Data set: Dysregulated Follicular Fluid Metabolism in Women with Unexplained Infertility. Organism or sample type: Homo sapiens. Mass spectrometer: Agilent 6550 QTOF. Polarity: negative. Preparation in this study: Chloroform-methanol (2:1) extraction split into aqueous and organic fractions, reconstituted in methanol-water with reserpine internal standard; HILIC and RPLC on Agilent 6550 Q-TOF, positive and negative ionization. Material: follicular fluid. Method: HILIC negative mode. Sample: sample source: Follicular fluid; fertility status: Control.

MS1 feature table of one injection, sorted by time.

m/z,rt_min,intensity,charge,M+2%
350.8686,19.90,3.5e2,-,-
180.9021,19.90,3.1e2,-,-
443.8123,19.92,6.2e2,-,-
162.0188,19.92,6.1e2,-,-
141.8685,19.92,5.9e2,-,-
306.8234,19.92,5.0e2,-,-
172.9566,19.92,4.6e2,-,-
526.8236,19.92,4.6e2,-,-
296.8255,19.95,9.4e2,-,-
474.7917,19.95,4.8e2,-,-
206.9729,19.95,4.2e2,-,-
177.8448,19.95,3.5e2,-,-
123.0083,19.95,3.4e2,-,-
438.8278,19.97,3.8e2,-,-
316.8252,19.98,1.2e3,-,-
394.8365,19.98,6.6e2,-,-
465.7916,19.98,4.2e2,-,-
121.0304,19.98,4.1e2,-,-
412.8028,20.02,1.0e3,-,-
278.8654,20.02,6.7e2,-,-
392.8060,20.02,6.1e2,-,-
192.8550,20.02,4.8e2,-,-
288.8077,20.02,4.2e2,-,-
146.0250,20.02,3.8e2,-,-
208.9173,20.03,6.1e2,-,-
403.7923,20.03,6.0e2,-,-
180.9220,20.03,5.0e2,-,-
200.8856,20.03,4.8e2,-,-
307.8141,20.03,4.1e2,-,-
171.0166,20.03,3.3e2,-,-
225.8967,20.03,3.1e2,-,-
174.8912,20.03,2.8e2,-,-
456.8404,20.05,1.2e3,-,-
414.8519,20.05,8.6e2,-,-
334.8410,20.05,8.6e2,-,-
241.8910,20.05,5.5e2,-,-
383.8060,20.05,5.5e2,-,-
183.8866,20.05,5.5e2,-,-
366.8457,20.05,3.8e2,-,-
315.8343,20.05,3.4e2,-,-
247.0405,20.07,6.4e2,-,-
220.8984,20.07,6.1e2,-,-
548.8042,20.07,5.9e2,-,-
326.8277,20.07,5.9e2,-,-
336.6533,20.07,5.9e2,-,-
130.8889,20.07,4.5e2,-,-
316.9067,20.07,2.8e2,-,-
267.8208,20.08,8.0e2,-,-
327.8251,20.08,6.7e2,-,-
256.8136,20.08,5.4e2,-,-
338.9056,20.08,5.1e2,-,-
179.8375,20.08,4.1e2,-,-
158.9791,20.08,3.9e2,-,-
296.8301,20.10,9.8e2,-,-
300.8624,20.10,9.0e2,-,-
252.8901,20.10,6.8e2,-,-
246.0952,20.10,5.6e2,-,-
300.8043,20.10,5.1e2,-,-
163.0027,20.10,4.2e2,-,-
281.8446,20.10,4.1e2,-,-
365.0518,20.10,3.7e2,-,-
261.8048,20.12,7.6e2,-,-
472.8095,20.12,6.3e2,-,-
554.8216,20.12,4.9e2,-,-
320.8556,20.12,4.7e2,-,-
436.7873,20.12,4.4e2,-,-
209.0300,20.12,4.3e2,-,-
234.8780,20.15,1.2e3,-,-
352.7924,20.15,5.1e2,-,-
356.8293,20.15,4.3e2,-,-
358.8671,20.15,3.1e2,-,-
290.8482,20.17,8.1e2,-,-
200.9221,20.17,7.0e2,-,-
263.8325,20.17,6.9e2,-,-
212.8763,20.17,4.8e2,-,-
222.8392,20.18,9.6e2,-,-
292.9230,20.18,7.4e2,-,-
178.9427,20.18,5.4e2,-,-
260.8903,20.18,5.3e2,-,-
262.8982,20.18,4.2e2,-,-
183.8890,20.18,3.7e2,-,-
236.8753,20.22,1.0e3,-,-
321.8062,20.22,8.9e2,-,-
291.0309,20.22,7.0e2,-,-
403.7874,20.22,6.9e2,-,-
474.7955,20.22,5.3e2,-,-
349.8034,20.22,5.3e2,-,-
466.7987,20.22,5.1e2,-,-
264.9909,20.22,3.6e2,-,-
307.8129,20.22,3.6e2,-,-
532.8388,20.23,6.5e2,-,-
436.8417,20.23,5.4e2,-,-
350.7922,20.23,4.4e2,-,-
133.0085,20.25,1.2e3,-,-
236.9032,20.25,1.1e3,-,-
414.8573,20.25,9.4e2,-,-
196.8941,20.25,5.3e2,-,-
311.8817,20.25,5.1e2,-,-
200.8544,20.25,5.0e2,-,-
283.8355,20.25,5.0e2,-,-
633.0860,20.25,4.6e2,-,-
266.8284,20.27,1.2e3,-,-
288.8114,20.27,5.6e2,-,-
115.0027,20.27,4.7e2,-,-
341.7925,20.27,4.2e2,-,-
396.8444,20.27,4.0e2,-,-
444.8192,20.27,3.5e2,-,-
436.8353,20.30,7.3e2,-,-
454.8059,20.30,5.0e2,-,-
236.8282,20.30,3.6e2,-,-
646.7831,20.30,3.4e2,-,-
298.8696,20.30,3.3e2,-,-
316.8275,20.32,1.1e3,-,-
278.8707,20.32,6.9e2,-,-
124.8919,20.32,5.7e2,-,-
443.8103,20.32,5.1e2,-,-
320.8492,20.32,4.4e2,-,-
310.8283,20.32,4.1e2,-,-
143.8847,20.32,3.8e2,-,-
190.8565,20.35,1.1e3,-,-
390.8202,20.35,6.4e2,-,-
310.8800,20.35,6.1e2,-,-
218.9017,20.35,5.9e2,-,-
217.8653,20.35,5.5e2,-,-
404.8006,20.35,5.1e2,-,-
262.8928,20.35,4.7e2,-,-
183.8856,20.35,4.7e2,-,-
262.9209,20.35,3.3e2,-,-
202.9281,20.36,1.1e3,-,-
270.8667,20.36,9.9e2,-,-
187.8728,20.36,5.8e2,-,-
162.0176,20.36,5.2e2,-,-
143.8662,20.36,4.9e2,-,-
206.9703,20.36,4.3e2,-,-
612.1462,20.36,3.1e2,-,-
414.8577,20.38,9.3e2,-,-
196.9483,20.38,6.3e2,-,-
163.8380,20.38,5.1e2,-,-
158.9789,20.38,5.0e2,-,-
200.9430,20.38,4.8e2,-,-
414.7980,20.42,8.8e2,-,-
208.9169,20.42,6.9e2,-,-
168.9487,20.42,6.0e2,-,-
220.8460,20.42,5.7e2,-,-
452.8116,20.42,5.3e2,-,-
283.8325,20.42,4.7e2,-,-
296.8795,20.43,8.7e2,-,-
247.8566,20.43,7.2e2,-,-
290.8516,20.45,1.0e3,-,-
276.8822,20.45,9.3e2,-,-
326.8263,20.45,8.8e2,-,-
241.8917,20.45,6.8e2,-,-
160.9389,20.45,6.7e2,-,-
291.0288,20.45,6.2e2,-,-
554.8193,20.45,4.8e2,-,-
322.8496,20.45,3.4e2,-,-
258.8728,20.47,6.6e2,-,-
349.8039,20.47,4.2e2,-,-
121.0299,20.47,4.1e2,-,-
366.8479,20.47,3.7e2,-,-
306.8218,20.47,3.4e2,-,-
207.8365,20.48,8.8e2,-,-
166.9224,20.48,8.1e2,-,-
432.8165,20.48,7.1e2,-,-
186.9393,20.48,5.4e2,-,-
532.8318,20.48,5.4e2,-,-
372.8483,20.48,5.2e2,-,-
338.9014,20.48,4.5e2,-,-
356.8246,20.48,4.4e2,-,-
236.9805,20.48,3.4e2,-,-
300.8565,20.50,7.2e2,-,-
570.7857,20.50,6.1e2,-,-
383.8080,20.50,5.7e2,-,-
358.8681,20.50,5.6e2,-,-
354.7931,20.50,4.7e2,-,-
344.7942,20.50,3.4e2,-,-
138.9148,20.52,9.0e2,-,-
305.8122,20.52,6.5e2,-,-
332.8398,20.52,6.0e2,-,-
313.8789,20.52,4.1e2,-,-
172.9582,20.52,4.0e2,-,-
362.0496,20.52,2.9e2,-,-
334.8439,20.55,9.0e2,-,-
283.8370,20.55,6.7e2,-,-
209.0294,20.55,5.5e2,-,-
474.7938,20.55,4.2e2,-,-
343.0694,20.55,3.9e2,-,-
171.0200,20.55,3.7e2,-,-
266.8301,20.56,1.1e3,-,-
317.0978,20.56,6.9e2,-,-
220.8438,20.56,4.7e2,-,-
262.8995,20.56,4.5e2,-,-
140.9166,20.56,3.5e2,-,-
154.9737,20.58,5.6e2,-,-
224.8374,20.58,5.4e2,-,-
232.9018,20.58,4.8e2,-,-
137.0235,20.58,2.7e2,-,-
472.8117,20.62,6.0e2,-,-
217.8487,20.62,3.4e2,-,-
231.8639,20.63,6.6e2,-,-
268.8268,20.63,6.4e2,-,-
403.7923,20.63,5.5e2,-,-
532.8386,20.63,5.2e2,-,-
404.8011,20.65,4.3e2,-,-
296.8830,20.67,7.6e2,-,-
283.8346,20.67,5.1e2,-,-
332.8459,20.67,4.8e2,-,-
454.8002,20.67,4.7e2,-,-
396.8448,20.67,4.3e2,-,-
220.9005,20.67,4.1e2,-,-
438.8332,20.67,4.1e2,-,-
296.8241,20.68,8.8e2,-,-
263.8339,20.68,7.6e2,-,-
218.8073,20.68,4.9e2,-,-
262.9202,20.68,4.3e2,-,-
210.9493,20.68,2.8e2,-,-
200.9211,20.70,5.3e2,-,-
196.9459,20.70,4.8e2,-,-
452.8064,20.70,4.3e2,-,-
346.8448,20.70,3.4e2,-,-
234.8421,20.72,9.5e2,-,-
316.8754,20.72,6.3e2,-,-
181.8965,20.72,6.0e2,-,-
180.9722,20.72,5.5e2,-,-
143.8856,20.72,4.6e2,-,-
212.8746,20.75,6.3e2,-,-
443.8073,20.75,5.3e2,-,-
177.8433,20.75,4.6e2,-,-
140.9175,20.75,4.6e2,-,-
358.8691,20.75,3.6e2,-,-
111.0071,20.75,3.2e2,-,-
245.8681,20.75,3.0e2,-,-
284.8418,20.76,1.0e3,-,-
164.9556,20.76,9.7e2,-,-
352.7913,20.78,6.5e2,-,-
414.7927,20.78,6.5e2,-,-
258.8170,20.78,4.7e2,-,-
466.8016,20.78,3.4e2,-,-
278.8206,20.81,9.6e2,-,-
432.8172,20.81,5.0e2,-,-
317.8257,20.81,4.2e2,-,-
214.8811,20.83,9.1e2,-,-
394.8471,20.83,8.9e2,-,-
283.2633,20.83,6.2e2,-,-
234.9128,20.83,6.0e2,-,-
239.9038,20.83,3.1e2,-,-
217.8656,20.85,4.1e2,-,-
132.9956,20.86,1.2e3,-,-
234.8775,20.86,1.0e3,-,-
190.8585,20.86,8.5e2,-,-
436.8374,20.86,4.7e2,-,-
548.8021,20.86,3.9e2,-,-
151.9199,20.86,3.5e2,-,-
266.8275,20.88,1.0e3,-,-
222.8366,20.88,7.9e2,-,-
220.9010,20.88,7.9e2,-,-
183.8853,20.88,4.0e2,-,-
182.9892,20.88,3.0e2,-,-
202.9307,20.90,1.0e3,-,-
206.9686,20.90,3.4e2,-,-
264.8266,20.90,3.2e2,-,-
394.8422,20.91,8.1e2,-,-
334.8427,20.91,7.2e2,-,-
196.8942,20.91,7.1e2,-,-
256.8201,20.91,6.0e2,-,-
184.9480,20.91,5.3e2,-,-
260.8900,20.91,5.1e2,-,-
254.8879,20.91,4.4e2,-,-
146.0250,20.91,3.8e2,-,-
316.8300,20.95,9.3e2,-,-
390.8163,20.95,5.6e2,-,-
296.8256,20.96,9.0e2,-,-
121.0289,20.96,5.2e2,-,-
267.8175,20.96,4.7e2,-,-
186.9387,20.96,4.2e2,-,-
165.8381,20.96,3.8e2,-,-
241.8926,20.96,3.4e2,-,-
452.8123,20.96,3.4e2,-,-
170.9871,20.96,3.2e2,-,-
336.6540,20.98,6.2e2,-,-
410.8096,20.98,5.1e2,-,-
132.9461,20.98,3.1e2,-,-
412.8763,21.01,1.1e3,-,-
218.9038,21.01,6.0e2,-,-
225.8979,21.01,4.8e2,-,-
222.8394,21.03,8.6e2,-,-
170.9439,21.03,4.9e2,-,-
328.6631,21.05,1.0e3,-,-
313.8783,21.05,4.6e2,-,-
184.9432,21.05,4.0e2,-,-
224.8372,21.06,5.1e2,-,-
317.0927,21.06,4.8e2,-,-
151.9216,21.06,4.2e2,-,-
258.8161,21.06,4.0e2,-,-
287.8056,21.06,4.0e2,-,-
236.8783,21.08,7.6e2,-,-
238.8799,21.08,6.0e2,-,-
288.8123,21.08,4.5e2,-,-
452.8104,21.08,3.2e2,-,-
394.8453,21.10,6.2e2,-,-
268.8264,21.10,6.0e2,-,-
200.9417,21.10,6.0e2,-,-
278.8702,21.10,5.4e2,-,-
356.7860,21.10,4.4e2,-,-
209.0305,21.10,3.3e2,-,-
206.9699,21.10,3.3e2,-,-
300.8573,21.11,5.0e2,-,-
352.8532,21.11,4.7e2,-,-
319.8125,21.14,9.4e2,-,-
184.8737,21.14,7.5e2,-,-
162.9978,21.14,4.5e2,-,-
349.8057,21.14,4.3e2,-,-
264.8274,21.14,4.2e2,-,-
238.7552,21.16,1.2e3,-,-
296.8784,21.16,6.0e2,-,-
200.9196,21.16,5.3e2,-,-
354.8359,21.16,3.6e2,-,-
456.8429,21.18,8.5e2,-,-
412.7979,21.18,6.0e2,-,-
143.8648,21.18,4.8e2,-,-
148.9485,21.18,3.9e2,-,-
234.8325,21.21,7.4e2,-,-
127.0031,21.21,5.1e2,-,-
414.8602,21.21,4.5e2,-,-
326.7787,21.21,4.2e2,-,-
313.8806,21.21,4.0e2,-,-
163.0019,21.21,3.6e2,-,-
181.8381,21.21,3.4e2,-,-
316.8284,21.23,9.7e2,-,-
247.8557,21.23,6.3e2,-,-
184.9474,21.23,6.0e2,-,-
152.9799,21.23,5.8e2,-,-
231.8651,21.23,5.7e2,-,-
196.9462,21.23,5.2e2,-,-
316.8784,21.23,4.9e2,-,-
180.9005,21.23,3.9e2,-,-
292.9235,21.23,3.7e2,-,-
238.8760,21.24,4.9e2,-,-
280.7958,21.24,4.6e2,-,-
180.9213,21.24,4.4e2,-,-
403.7937,21.24,4.2e2,-,-
255.2306,21.26,5.8e2,-,-
633.0857,21.26,4.1e2,-,-
334.8974,21.26,3.8e2,-,-
300.8074,21.26,3.3e2,-,-
324.7818,21.26,2.7e2,-,-
229.8728,21.28,7.5e2,-,-
258.8721,21.28,5.6e2,-,-
128.8891,21.28,5.1e2,-,-
143.8819,21.28,4.8e2,-,-
414.8557,21.29,5.7e2,-,-
260.8901,21.29,4.9e2,-,-
192.8881,21.29,4.9e2,-,-
404.8006,21.29,3.6e2,-,-
218.8089,21.29,3.3e2,-,-
234.8400,21.31,8.7e2,-,-
338.9038,21.31,5.4e2,-,-
231.8627,21.31,4.0e2,-,-
410.8096,21.31,4.0e2,-,-
432.8168,21.31,3.6e2,-,-
218.9317,21.31,3.2e2,-,-
388.8274,21.34,8.2e2,-,-
350.7942,21.34,5.9e2,-,-
332.8424,21.34,5.6e2,-,-
270.8668,21.34,5.5e2,-,-
262.9191,21.34,4.3e2,-,-
214.8769,21.36,7.7e2,-,-
247.0353,21.36,5.5e2,-,-
352.8580,21.36,5.2e2,-,-
206.9695,21.36,4.9e2,-,-
317.8275,21.38,3.7e2,-,-
266.8300,21.41,9.5e2,-,-
247.0405,21.41,8.1e2,-,-
334.8383,21.41,6.0e2,-,-
310.8784,21.41,4.3e2,-,-
311.8822,21.41,3.8e2,-,-
318.8743,21.43,1.1e3,-,-
212.8770,21.43,6.8e2,-,-
181.8973,21.43,6.1e2,-,-
196.9445,21.43,5.7e2,-,-
394.8470,21.43,5.5e2,-,-
298.8075,21.43,4.0e2,-,-
296.8296,21.44,6.7e2,-,-
146.9388,21.44,4.7e2,-,-
226.9274,21.44,3.5e2,-,-
222.8404,21.46,9.2e2,-,-
143.8867,21.46,5.7e2,-,-
234.9122,21.46,5.2e2,-,-
170.9461,21.46,3.8e2,-,-
249.0388,21.46,3.7e2,-,-
276.8253,21.48,9.9e2,-,-
263.8356,21.48,7.5e2,-,-
328.8239,21.48,6.4e2,-,-
414.7891,21.48,3.8e2,-,-
279.8541,21.48,3.1e2,-,-
161.8439,21.49,1.1e3,-,-
256.8684,21.49,8.1e2,-,-
278.8681,21.49,4.1e2,-,-
264.8268,21.49,3.5e2,-,-
146.9603,21.49,3.0e2,-,-
